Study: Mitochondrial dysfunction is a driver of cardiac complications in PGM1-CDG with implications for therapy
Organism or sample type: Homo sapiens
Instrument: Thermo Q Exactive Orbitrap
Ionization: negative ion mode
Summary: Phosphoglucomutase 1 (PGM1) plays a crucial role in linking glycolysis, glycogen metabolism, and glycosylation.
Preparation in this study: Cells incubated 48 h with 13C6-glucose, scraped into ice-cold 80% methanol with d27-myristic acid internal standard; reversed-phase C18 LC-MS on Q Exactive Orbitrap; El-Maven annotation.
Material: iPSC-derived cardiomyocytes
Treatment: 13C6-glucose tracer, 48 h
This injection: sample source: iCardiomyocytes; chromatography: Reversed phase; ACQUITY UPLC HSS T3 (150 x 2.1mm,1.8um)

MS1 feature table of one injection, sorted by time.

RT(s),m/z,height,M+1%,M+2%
799,162.020,7.8e5,-,-
799,186.974,7.0e5,-,-
799,122.061,6.4e5,-,-
801,113.022,1.3e6,-,-
802,130.944,1.1e7,-,-
802,133.014,1.0e7,-,-
804,147.030,5.1e6,-,-
804,247.057,6.3e5,-,-
805,133.014,1.1e7,-,-
807,133.014,1.5e7,-,-
807,154.087,3.7e6,-,-
809,212.035,5.9e5,-,-
810,196.013,4.4e6,3,-
810,191.020,1.5e6,-,-
811,115.040,8.4e6,-,-
812,217.995,7.2e5,-,-
813,130.944,1.1e7,-,-
813,198.020,5.0e5,-,-
813,147.030,1.1e7,-,-
814,407.048,9.3e5,10,24
814,258.207,5.4e5,19,-
815,117.019,1.5e7,-,-
815,78.959,2.0e6,-,-
815,421.064,1.2e6,11,20
816,112.986,1.3e7,-,-
816,210.028,9.9e6,5,12
816,119.035,4.9e6,-,-
816,232.010,1.7e6,-,-
816,212.911,9.3e5,-,-
816,192.018,6.3e5,-,-
818,125.024,5.3e5,-,-
819,236.023,8.9e5,-,-
820,115.040,1.8e7,-,-
820,136.024,3.3e6,-,-
821,134.018,9.6e6,-,-
821,119.035,4.9e6,-,-
821,115.004,4.3e6,-,-
821,203.050,1.1e6,-,-
821,274.166,7.8e5,-,-
821,145.087,2.7e6,8,-
822,117.010,8.1e5,-,-
824,129.019,5.6e6,-,-
825,115.004,7.1e6,-,-
826,119.035,4.3e6,-,-
826,131.035,3.0e6,-,-
826,117.010,2.0e6,-,-
829,129.019,7.1e6,-,-
829,117.010,2.9e6,-,-
829,176.047,2.3e6,-,-
829,116.007,2.2e6,-,-
830,118.014,2.0e6,-,-
830,143.071,1.7e6,-,-
830,119.017,7.2e5,-,-
830,228.197,5.1e5,-,-
831,177.051,3.7e6,-,-
832,161.046,2.1e6,9,25
832,116.929,1.4e7,-,-
832,212.075,1.2e7,-,-
832,176.047,1.2e7,-,-
832,115.004,1.0e7,-,-
832,178.054,4.9e6,-,-
832,175.044,4.6e6,-,-
832,179.058,2.0e6,-,-
832,215.017,1.1e6,-,-
832,150.040,5.9e5,-,-
833,119.035,5.8e6,-,-
833,149.037,9.5e5,-,-
833,71.014,6.3e5,-,-
833,180.061,1.8e6,-,-
834,177.051,1.5e7,-,-
834,148.033,3.2e6,-,-
835,229.033,5.1e5,-,-
836,129.019,8.8e6,-,-
836,163.025,9.0e5,-,-
837,232.939,1.4e6,22,-
837,71.014,6.0e5,-,-
837,149.034,5.1e5,-,-
838,176.044,1.7e6,-,-
838,174.037,1.1e6,-,-
839,246.955,7.1e5,-,-
839,179.058,1.8e7,-,-
839,212.075,1.2e7,-,-
839,174.037,1.5e6,-,-
840,112.040,8.9e5,-,-
841,275.972,1.8e6,-,-
841,174.045,1.3e6,-,-
841,71.014,5.0e5,-,-
841,576.085,5.1e5,58,-
842,212.075,1.1e7,-,-
842,133.061,2.7e6,-,-
842,572.072,1.3e6,-,-
842,276.976,1.3e6,-,-
842,196.023,8.3e5,-,-
842,573.075,8.0e5,26,-
842,568.058,5.3e5,-,-
843,115.921,1.5e7,-,-
843,180.061,1.1e7,-,-
843,130.051,9.3e6,-,-
843,565.048,4.5e6,22,11
843,131.054,3.3e6,-,-
843,275.972,2.0e6,10,-
843,571.069,1.8e6,-,-
843,88.040,1.2e6,-,-
843,132.058,5.3e6,-,-
843,570.065,2.5e6,-,-
843,277.979,9.6e5,-,-
843,135.068,6.2e5,-,-
843,90.047,6.0e5,-,-
843,117.030,4.9e5,-,-
844,119.035,4.8e6,-,-
844,256.044,1.8e6,-,-
844,258.050,1.0e6,-,-
844,156.030,8.6e5,-,-
844,273.966,3.9e6,22,-
844,176.043,1.0e6,-,-
844,257.047,6.2e5,-,-
844,158.037,5.4e5,-,-
845,188.056,3.7e6,-,-
845,114.020,2.1e6,-,-
845,134.064,1.3e6,-,-
845,145.014,1.5e7,-,-
845,190.063,2.1e6,-,-
845,174.038,1.9e6,-,-
845,174.045,1.4e6,-,-
845,176.052,8.1e5,16,37
845,259.054,5.9e5,-,-
845,177.047,5.6e5,-,-
847,614.101,9.9e5,-,-
847,619.118,5.6e5,42,24
847,606.075,2.5e6,28,20
847,612.095,1.8e6,54,-
847,191.067,1.4e6,-,-
847,617.111,7.1e5,45,-
848,611.091,1.4e6,-,-
848,193.073,8.5e5,-,-
848,188.056,5.8e6,21,-
848,190.063,2.5e6,-,-
848,174.045,8.8e5,-,-
849,192.070,1.4e6,-,-
849,141.017,1.5e7,-,-
852,188.056,6.4e6,-,-
852,176.053,5.2e5,-,-
852,212.075,1.2e7,-,-
852,174.045,8.6e5,-,-
853,141.017,1.8e7,-,-
853,174.038,5.6e5,-,-
853,115.921,1.8e7,-,-
853,202.108,1.0e7,-,-
854,197.043,3.2e6,7,-
855,101.024,1.5e7,-,-
856,101.024,1.5e7,-,-
857,147.021,3.0e6,-,-
857,145.011,5.5e5,-,-
858,148.024,1.9e6,-,-
858,149.028,1.4e6,-,-
858,254.103,8.2e5,15,-
859,116.929,1.4e7,-,-
859,149.009,9.0e5,-,-
859,150.031,5.9e5,-,-
859,166.996,5.9e6,-,-
859,118.999,1.2e6,-,-
859,313.017,9.4e5,-,-
859,283.043,5.6e5,-,-
862,116.929,1.4e7,-,-
862,248.999,6.7e5,-,-
862,227.017,9.7e5,-,-
863,145.011,6.2e5,-,-
863,136.077,6.5e5,-,-
863,221.077,5.9e5,-,-
863,223.084,5.6e5,-,-
865,129.056,2.4e6,7,-
865,189.077,5.9e5,-,-
867,143.035,9.1e5,-,-
867,145.017,5.9e5,-,-
867,260.150,5.7e5,-,-
867,130.087,5.1e5,-,-
867,96.960,8.5e6,-,-
870,243.051,6.3e5,-,-
870,264.963,5.5e5,-,-
871,116.929,1.6e7,-,-
871,244.939,4.2e6,-,-
871,200.950,1.7e6,-,-
871,168.981,1.6e6,-,-
871,118.014,5.0e5,-,-
872,341.017,7.3e5,-,-
873,133.014,1.3e7,-,-
873,159.030,2.4e6,-,-
873,173.009,9.7e5,-,-
875,187.061,5.2e5,-,-
876,147.030,3.4e6,-,-
877,115.004,5.5e6,-,-
877,145.051,2.3e6,-,-
879,200.945,5.7e5,-,-
880,133.014,1.1e7,-,-
880,201.077,6.0e5,-,-
881,336.858,5.4e5,-,-
883,174.937,7.2e5,-,-
884,259.839,4.1e6,-,-
884,196.885,3.3e6,-,-
884,196.923,2.3e6,-,-
884,131.071,1.3e6,-,-
884,97.960,9.6e5,-,-
884,179.883,6.5e5,-,-
884,314.876,6.5e5,-,-
884,196.932,5.0e5,-,-
884,130.944,8.5e6,-,-
884,216.909,4.6e6,-,-
884,300.075,5.3e5,-,-
886,141.017,1.3e7,-,-
886,178.963,1.2e6,-,-
887,116.929,1.6e7,-,-
887,332.189,5.7e5,-,-
888,212.075,1.4e7,-,-
888,141.017,1.3e7,-,-
888,118.942,7.6e5,-,-
891,88.988,6.5e6,-,-
891,205.035,3.0e6,7,-
892,116.983,1.7e6,-,-
892,184.986,1.1e6,-,-
892,160.044,4.9e5,-,-
893,153.056,5.2e6,-,-
893,109.066,6.2e5,-,-
894,113.061,1.3e6,-,-
894,215.184,6.6e5,-,-
895,230.869,5.4e5,-,-
896,159.066,1.1e6,-,-
896,284.111,5.5e5,-,-
897,172.001,1.1e6,-,-
897,200.859,6.9e5,-,-
899,155.071,7.3e6,-,-
899,175.098,4.8e6,-,-
899,171.066,1.1e6,-,-
899,130.944,9.8e6,-,-
899,214.181,5.0e6,-,-
899,156.067,1.1e6,-,-
900,302.033,5.5e5,-,-
900,147.020,7.8e5,-,-
902,115.040,8.5e6,-,-
903,133.014,9.8e6,-,-
903,280.158,1.7e6,-,-
903,129.092,8.5e5,-,-
904,130.944,1.1e7,-,-
904,173.082,6.6e6,8,-
904,145.014,4.7e6,-,-
904,111.082,4.5e6,-,-
905,155.071,7.9e6,9,-
905,147.030,3.0e6,-,-
905,115.922,6.0e5,-,-
905,177.040,5.9e5,-,-
906,127.077,4.7e6,-,-
906,200.129,1.5e6,-,-
906,119.035,4.6e6,-,-
906,94.981,2.7e6,-,-
906,108.996,1.2e6,-,-
907,113.022,1.5e6,-,-
908,130.944,1.0e7,-,-
908,116.929,1.7e7,-,-
908,186.974,5.2e5,-,-
910,119.035,4.6e6,-,-
911,185.009,3.4e6,7,-
911,97.030,5.1e5,-,-
911,130.944,1.1e7,-,-
913,145.087,1.1e7,-,-
915,172.958,2.0e6,-,-
915,99.006,6.9e5,-,-
918,130.944,1.0e7,-,-
918,227.090,5.0e5,-,-
919,175.098,8.2e6,8,-
919,127.077,4.5e6,-,-
919,169.012,8.1e5,-,-
919,181.010,5.0e5,-,-
920,116.929,1.8e7,-,-
920,145.087,1.6e7,-,-
920,155.002,6.0e6,-,-
920,223.020,1.5e6,-,-
920,161.082,7.4e5,-,-
920,130.944,1.2e7,-,-
922,119.035,4.4e6,-,-
922,178.973,5.7e5,-,-
925,143.035,7.7e6,-,-
925,352.158,7.1e5,-,-
927,130.944,1.2e7,-,-
928,143.035,1.1e7,-,-
929,145.087,1.4e7,-,-
931,130.944,1.1e7,-,-
933,145.087,1.6e7,8,-
933,173.009,4.5e6,-,-
934,175.016,7.5e5,-,-
937,173.009,6.9e6,10,11
937,129.019,2.3e6,14,8
938,119.035,4.8e6,-,-
939,144.038,9.6e5,13,-
939,85.030,7.6e5,-,-
939,200.093,3.5e6,10,-
941,143.035,1.4e7,-,-
941,99.045,3.2e6,-,-
942,208.134,2.8e6,-,-
942,186.114,1.4e6,-,-
942,210.150,7.1e5,16,-
942,130.944,1.2e7,-,-
942,119.035,5.0e6,-,-
942,193.026,1.4e6,-,-
943,195.033,7.6e5,-,-
945,426.022,3.9e6,13,4
945,431.039,2.2e6,17,6
948,194.030,2.7e6,-,-
948,143.035,7.8e6,-,-
949,196.036,1.7e6,-,-
949,130.944,1.2e7,-,-
949,119.035,4.3e6,-,-
950,197.040,5.3e5,-,-
951,193.026,9.1e6,-,-
951,99.082,6.1e5,-,-
955,195.033,7.5e6,-,-
956,116.929,1.6e7,-,-
956,194.030,9.5e6,-,-
956,119.035,4.3e6,-,-
956,193.026,1.7e7,-,-
956,192.023,8.3e6,-,-
956,196.036,4.9e6,-,-
957,197.040,1.2e6,-,-
957,194.030,9.4e6,3,-
957,121.030,7.8e6,-,-
957,268.119,7.8e6,13,1
957,133.014,5.2e6,-,-
957,112.012,6.6e5,-,-
960,116.929,1.6e7,-,-
961,121.030,1.1e7,8,-
961,195.033,8.1e6,-,-
961,111.009,1.9e6,-,-
962,133.014,5.6e6,-,-
962,127.077,3.3e6,-,-
962,170.119,2.6e6,10,-
962,113.016,6.6e5,-,-
963,184.098,6.1e5,-,-
963,286.238,5.7e5,20,-
964,121.030,1.1e7,-,-
965,197.040,8.9e5,-,-
966,175.061,1.4e7,7,1
967,130.944,1.2e7,-,-
971,119.035,4.7e6,-,-
973,116.929,1.7e7,-,-
974,172.098,3.2e6,-,-
978,116.929,1.7e7,-,-
981,130.944,1.3e7,-,-
981,119.035,4.3e6,-,-
981,132.924,3.4e6,-,-
981,131.071,1.9e6,6,-
981,195.033,1.4e6,-,-
983,116.929,1.7e7,-,-
984,130.944,1.4e7,-,-
984,119.035,5.0e6,-,-
984,87.045,1.8e7,-,-
987,100.934,5.8e6,-,-
987,159.103,8.4e6,-,-
989,130.944,1.4e7,-,-
989,132.924,3.6e6,-,-
990,119.035,4.7e6,-,-
990,87.045,1.8e7,-,-
990,130.944,1.3e7,-,-
994,133.014,5.6e6,-,-
994,132.924,3.9e6,-,-
994,270.134,2.0e6,15,-
994,198.114,1.7e6,-,-
994,180.103,5.8e5,-,-
995,87.045,1.8e7,-,-
995,116.929,1.7e7,-,-
1001,155.071,8.6e6,-,-
1002,130.944,1.2e7,-,-
1002,155.071,9.4e6,-,-
1002,133.014,5.2e6,-,-
1002,116.921,3.5e6,-,-
1004,141.017,1.2e7,-,-
1004,157.087,9.3e6,9,-
1004,187.098,4.0e6,-,-
1005,119.035,4.4e6,-,-
1006,116.921,3.5e6,-,-
1007,141.017,1.1e7,-,-
1007,100.934,6.1e6,-,-
1007,352.158,9.8e5,-,-
1008,369.275,5.0e5,-,-
1009,119.035,4.5e6,-,-
1009,132.924,3.3e6,-,-
1011,87.045,1.7e7,-,-
1012,116.929,1.8e7,-,-
1012,214.145,5.6e5,-,-
1012,288.181,2.2e6,-,-
1015,155.072,1.2e7,-,-
1015,116.921,3.6e6,-,-
1016,111.082,3.2e6,7,-
1016,159.030,1.7e6,6,6
1016,205.035,1.3e6,-,-
1018,156.075,1.0e6,-,-
1018,224.129,6.9e5,-,-
1019,141.017,1.2e7,-,-
1019,100.934,5.5e6,-,-
1019,192.067,4.7e6,11,-
1021,129.056,6.3e6,-,-
1022,155.071,9.6e6,-,-
1022,241.106,8.0e5,13,-
